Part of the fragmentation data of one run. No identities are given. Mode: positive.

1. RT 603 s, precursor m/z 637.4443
mass	Relative intensity
381.195	100
637.444	67
382.199	30
321.171	22
322.174	7
577.427	5
383.207	5

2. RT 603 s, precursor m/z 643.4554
mass	Relative intensity
643.455	100
641.475	12
387.206	4
502.495	4
518.488	4
520.504	3
264.253	3
640.464	3
280.249	2
500.480	2
262.237	2
385.223	2
503.497	2
581.444	2

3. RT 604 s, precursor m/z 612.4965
mass	Relative intensity
612.496	100
609.448	6
357.230	2
610.445	2
355.214	2
357.195	1
609.678	1
359.211	1
555.436	1
299.187	1
95.051	1
199.124	1
279.210	1
297.171	1

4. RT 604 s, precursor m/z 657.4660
mass	Relative intensity
657.471	100
353.198	18
655.456	5
354.204	4
597.447	3
355.214	2
401.223	2
654.560	1
654.479	1
589.480	1
595.444	1
271.188	1
599.459	1
253.175	1

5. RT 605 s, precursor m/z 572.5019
mass	Relative intensity
569.423	100
570.424	96
317.197	44
313.164	44
257.212	41
280.250	41
333.197	36
315.217	33
315.181	31
157.075	29
121.071	29
274.238	29
314.175	29
131.056	26

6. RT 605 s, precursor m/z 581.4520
mass	Relative intensity
325.202	100
581.450	78
353.200	35
579.435	27
326.206	21
323.186	17
327.216	15
354.200	10
323.149	7
324.190	5
159.089	5

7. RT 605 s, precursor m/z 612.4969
mass	Relative intensity
612.492	100
609.448	34
610.448	23
357.228	17
353.199	15
356.216	14
609.674	13
355.213	13
359.211	11
555.436	10
357.197	9
325.199	9
189.109	9
371.208	8

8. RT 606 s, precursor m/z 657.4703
mass	Relative intensity
657.472	100
655.489	8
655.456	7
353.199	4
597.450	3
401.223	3
595.432	2
355.213	2
399.239	2
354.206	2
399.212	2
598.453	1
654.483	1
369.191	1

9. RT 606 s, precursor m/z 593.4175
mass	Relative intensity
337.167	100
338.169	27
593.419	18
590.482	8
339.183	8
591.442	4

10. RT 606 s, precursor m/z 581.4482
mass	Relative intensity
325.202	100
581.451	93
353.198	88
579.439	74
323.187	66
327.217	26
326.204	19
354.202	16
324.190	11
149.107	7
145.074	7
133.073	6
107.053	6
159.093	6

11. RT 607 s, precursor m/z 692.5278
mass	Relative intensity
692.527	100
438.295	31
628.527	29
374.295	12
690.509	11
629.533	10
439.299	10
689.503	6
367.180	4
293.118	4
440.302	3
630.543	3
375.294	3
376.309	2

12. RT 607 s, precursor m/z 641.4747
mass	Relative intensity
641.475	100
385.227	44
357.230	26
639.458	23
581.452	20
386.230	15
357.193	12
382.197	9
358.233	8
341.233	8
638.534	8
383.211	7
502.494	7
518.490	7

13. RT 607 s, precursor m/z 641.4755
mass	Relative intensity
641.475	100
385.227	49
357.230	28
639.460	26
581.453	23
382.198	18
381.197	13
386.230	12
357.195	10
383.208	10
582.459	9
638.533	8
638.445	8
358.234	7

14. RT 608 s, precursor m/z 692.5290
mass	Relative intensity
692.528	100
438.294	27
628.528	25
374.294	13
629.531	12
690.501	11
439.298	11
293.122	10
689.494	8
299.189	5
375.299	4
630.537	3
434.264	3
559.405	3

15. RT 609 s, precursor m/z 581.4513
mass	Relative intensity
579.437	100
581.451	78
325.202	75
323.187	57
326.206	17
327.217	16
324.189	15
578.434	7
578.508	7
133.073	6
353.197	5
159.091	4
135.090	4
307.191	4

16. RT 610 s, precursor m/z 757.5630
mass	Relative intensity
757.562	100
471.325	27
754.564	18
755.578	14
383.362	8
472.331	7
469.308	6
184.051	5
498.324	4
630.531	4
334.297	3
147.090	3
349.190	3
473.330	2

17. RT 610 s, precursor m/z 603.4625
mass	Relative intensity
601.478	100
347.211	67
315.182	35
345.229	31
147.090	29
600.465	28
161.107	17
348.214	15
353.197	12
227.160	10
255.158	9
316.185	9
221.098	8
145.075	8

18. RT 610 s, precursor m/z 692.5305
mass	Relative intensity
692.528	100
438.296	30
628.528	27
629.533	11
374.296	10
439.297	9
690.515	5
689.499	4
630.537	4
689.533	4
375.298	3
440.296	2
293.124	2
637.479	1

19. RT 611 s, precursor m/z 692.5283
mass	Relative intensity
692.528	100
438.296	29
628.527	29
374.295	13
629.533	12
439.299	7
689.530	6
690.536	3
375.300	3
630.543	2
440.291	2
376.310	2
677.507	1
152.042	1

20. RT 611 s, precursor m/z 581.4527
mass	Relative intensity
325.202	100
581.453	44
326.205	22
579.436	21
323.188	7
327.215	6
307.192	6

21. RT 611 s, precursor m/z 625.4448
mass	Relative intensity
622.029	100
623.032	24
369.195	17
540.004	13
625.450	6
370.198	5
477.985	5
558.013	5

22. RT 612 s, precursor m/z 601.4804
mass	Relative intensity
601.479	100
599.463	38
345.230	30
343.213	16
598.449	7
346.231	7
347.213	6
147.090	3
344.220	3
315.184	3
323.186	3
159.090	2
539.442	2
540.446	2

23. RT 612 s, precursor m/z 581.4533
mass	Relative intensity
325.202	100
581.452	47
579.437	24
326.206	21
323.187	8
307.189	7
327.216	6

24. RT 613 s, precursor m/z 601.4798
mass	Relative intensity
601.479	100
599.462	47
345.231	33
343.214	17
598.453	11
539.440	7
346.232	6
344.222	5
348.186	5
323.186	3
347.211	3
347.240	3
267.196	3
107.054	3

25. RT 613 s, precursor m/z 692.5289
mass	Relative intensity
692.528	100
689.534	66
558.485	65
690.535	36
438.294	32
628.528	30
374.294	23
559.486	21
439.299	18
629.529	15
375.301	6
293.117	4
149.103	3
625.485	3

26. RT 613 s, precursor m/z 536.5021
mass	Relative intensity
262.237	100
263.241	21
280.250	18
250.237	8
281.252	5

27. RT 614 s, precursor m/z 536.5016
mass	Relative intensity
262.238	100
263.241	20
280.249	18
250.237	7

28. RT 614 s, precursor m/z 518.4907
mass	Relative intensity
262.237	100
263.240	23
280.250	20
250.237	8
281.252	5
256.246	4

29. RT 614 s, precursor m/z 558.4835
mass	Relative intensity
558.483	100
555.436	7
301.203	5
556.439	4
299.184	1
302.273	1
159.090	1
303.176	1
147.092	1
95.052	1
252.215	1
183.091	1
283.192	1
105.038	1

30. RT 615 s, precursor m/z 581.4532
mass	Relative intensity
579.437	100
581.453	77
325.202	49
323.188	36
327.220	23
326.204	11
324.191	10
262.238	9
133.073	6
578.415	6
121.072	5
329.233	4
207.158	4

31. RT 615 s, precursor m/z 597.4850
mass	Relative intensity
595.435	100
341.198	31
343.214	17
339.182	14
345.233	11
342.200	7
339.217	6
539.432	5
309.208	5
353.197	5
340.187	5
169.077	5
594.422	5
321.303	5

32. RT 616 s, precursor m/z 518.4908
mass	Relative intensity
262.237	100
263.239	21
280.250	19
250.237	10
281.258	7
95.051	6
515.349	6

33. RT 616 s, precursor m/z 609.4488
mass	Relative intensity
609.447	100
353.198	94
355.215	59
607.434	46
354.202	22
607.482	16
351.184	15
356.217	11
323.188	6
549.422	6
325.202	5
357.231	5
159.094	5
352.185	5

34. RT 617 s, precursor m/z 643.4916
mass	Relative intensity
643.491	100
641.475	33
359.208	18
581.452	8
385.227	8
583.467	6
520.510	6
640.485	5
355.215	5
502.495	4
264.255	4
584.468	3
360.214	3
325.202	3

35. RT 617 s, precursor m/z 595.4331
mass	Relative intensity
595.433	100
341.198	13
339.184	7
593.430	3
337.169	3
340.187	2
343.213	2
342.202	2
340.217	2
339.221	2
592.446	1
161.104	1
537.424	1
357.190	1

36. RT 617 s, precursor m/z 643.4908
mass	Relative intensity
643.490	100
641.478	32
359.210	17
385.228	8
502.496	8
520.508	6
640.471	6
360.213	5
280.248	5
264.255	5
581.454	5
583.468	5
518.487	3
582.456	3

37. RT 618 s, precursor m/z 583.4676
mass	Relative intensity
583.466	100
581.450	79
580.440	37
325.202	33
327.218	28
329.233	10
324.190	10
261.167	9
328.220	9
329.195	7
323.186	7
580.643	6
558.011	5
185.111	4

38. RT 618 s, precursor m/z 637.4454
mass	Relative intensity
381.195	100
637.441	32
385.225	26
635.526	25
634.480	22
382.200	21
635.476	20
579.441	15
383.206	15
581.456	10
159.093	10
321.172	9
325.203	8
147.091	8

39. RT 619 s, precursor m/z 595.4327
mass	Relative intensity
595.434	100
341.197	45
337.165	19
593.450	14
339.182	11
353.199	7
343.214	7
342.204	5
339.218	5
337.199	5
338.166	5
592.485	4
592.448	4
340.190	3

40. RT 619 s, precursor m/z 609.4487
mass	Relative intensity
609.448	100
607.432	71
353.198	56
351.183	20
354.204	12
355.213	11
225.146	4
145.074	4
356.215	4
107.052	3
352.183	3
159.092	3
243.158	3

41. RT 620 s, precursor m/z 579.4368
mass	Relative intensity
579.438	100
323.187	46
577.422	40
325.201	36
324.191	14
327.218	12
321.169	7
326.209	5
576.460	5
577.487	5
147.090	3
173.109	3
327.179	3
322.170	2

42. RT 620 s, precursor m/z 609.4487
mass	Relative intensity
609.449	100
353.199	63
607.434	31
354.203	16
355.214	7
351.184	6
159.093	4
145.074	3
225.145	3
107.054	3
357.230	3
253.180	3
109.069	3

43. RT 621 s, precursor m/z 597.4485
mass	Relative intensity
597.450	100
595.434	73
341.199	71
353.200	32
342.200	17
343.212	12
339.183	9
354.201	8
309.211	8
339.219	5
537.427	5
345.232	5
594.431	4
325.204	4

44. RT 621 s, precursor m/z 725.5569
mass	Relative intensity
725.556	100
469.309	37
470.313	10
471.321	3
593.508	3
723.559	3
561.429	2
594.517	2
337.261	2
161.108	2

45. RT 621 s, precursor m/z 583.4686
mass	Relative intensity
583.468	100
581.450	32
327.218	15
325.202	15
580.439	10
329.233	8
328.221	5
326.206	5
330.234	2
580.646	2
324.189	2
581.651	2
323.182	2
327.181	2

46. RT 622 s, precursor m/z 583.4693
mass	Relative intensity
583.470	100
581.453	29
327.218	18
325.203	15
329.233	11
580.441	7
328.221	3
326.206	3
299.186	3
580.639	2
330.236	2
323.187	2
324.189	2
581.280	2

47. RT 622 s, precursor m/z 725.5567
mass	Relative intensity
725.557	100
469.309	33
470.316	11
593.509	3
723.533	2
722.570	2
662.550	2
471.305	2
685.439	2
337.264	1

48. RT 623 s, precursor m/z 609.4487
mass	Relative intensity
607.433	100
609.448	73
353.200	33
351.184	25
355.215	14
357.228	11
354.199	10
133.073	6
325.207	6
327.219	5
145.074	4

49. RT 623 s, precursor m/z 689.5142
mass	Relative intensity
689.512	100
433.265	22
687.512	6
434.268	6
686.531	5
605.453	4
436.276	4
606.463	3
686.435	2
349.210	2
628.521	2
435.271	2
327.212	2
147.088	1

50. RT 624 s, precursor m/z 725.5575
mass	Relative intensity
725.558	100
469.310	42
470.314	15
593.515	4
337.262	4
422.301	3
471.315	3
352.310	2
685.444	2
723.563	2
723.521	2
416.309	2
686.441	2

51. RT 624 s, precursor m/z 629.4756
mass	Relative intensity
371.210	100
629.474	37
627.460	26
372.214	26
373.222	7
626.536	5

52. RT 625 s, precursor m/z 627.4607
mass	Relative intensity
371.210	100
372.214	25
627.460	17
625.476	5
373.219	5

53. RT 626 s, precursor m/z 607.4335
mass	Relative intensity
351.183	100
607.433	81
352.186	24
353.198	23
604.496	12
209.113	12
181.078	10
147.091	7
355.211	7
297.171	7
251.164	7
157.076	6
119.057	5
279.159	5

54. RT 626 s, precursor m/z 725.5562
mass	Relative intensity
725.557	100
469.309	34
470.314	8
685.434	3
593.512	2
723.554	2
416.308	2
337.262	2

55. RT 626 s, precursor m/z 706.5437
mass	Relative intensity
706.542	100
449.260	82
438.296	35
642.545	30
450.264	19
374.293	16
447.248	15
643.547	11
703.558	10
704.507	10
439.299	9
703.495	8
572.502	8
172.998	7

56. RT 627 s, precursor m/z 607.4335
mass	Relative intensity
351.183	100
607.433	81
353.199	27
352.186	22
181.078	10
147.091	9
209.113	8
251.163	7
157.077	6
297.171	6
133.073	6
354.199	6
604.498	5
269.177	5

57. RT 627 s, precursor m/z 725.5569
mass	Relative intensity
725.557	100
469.310	41
470.313	11
723.555	2
593.513	2

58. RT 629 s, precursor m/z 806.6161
mass	Relative intensity
806.616	100
803.600	1
496.324	1

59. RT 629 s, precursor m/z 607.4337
mass	Relative intensity
353.199	100
351.183	71
607.432	55
604.497	22
354.202	20
352.188	17
355.212	12
605.485	10
299.189	8
145.074	7
323.187	7
147.090	6
251.164	6
183.094	6

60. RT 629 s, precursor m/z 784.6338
mass	Relative intensity
276.255	100
586.556	33
277.258	24
604.567	19
328.310	17
259.227	17
587.558	16
424.372	14
294.266	12
766.625	12
605.569	10
588.566	8
767.626	7
394.360	5

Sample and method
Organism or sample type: Sarcophyton glaucum
Acquired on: maXis
Setting: Wonder Channel
Latitude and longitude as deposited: 7.18 N, 134.36 E
Strain: S. glaucum clade F
Extract: dichloromethane-methanol (1:1)
Material: soft coral crude extract
Method: C18 reverse phase, ESI positive, maXis
Data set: Sarcophyton coral samples from Palau
Tags: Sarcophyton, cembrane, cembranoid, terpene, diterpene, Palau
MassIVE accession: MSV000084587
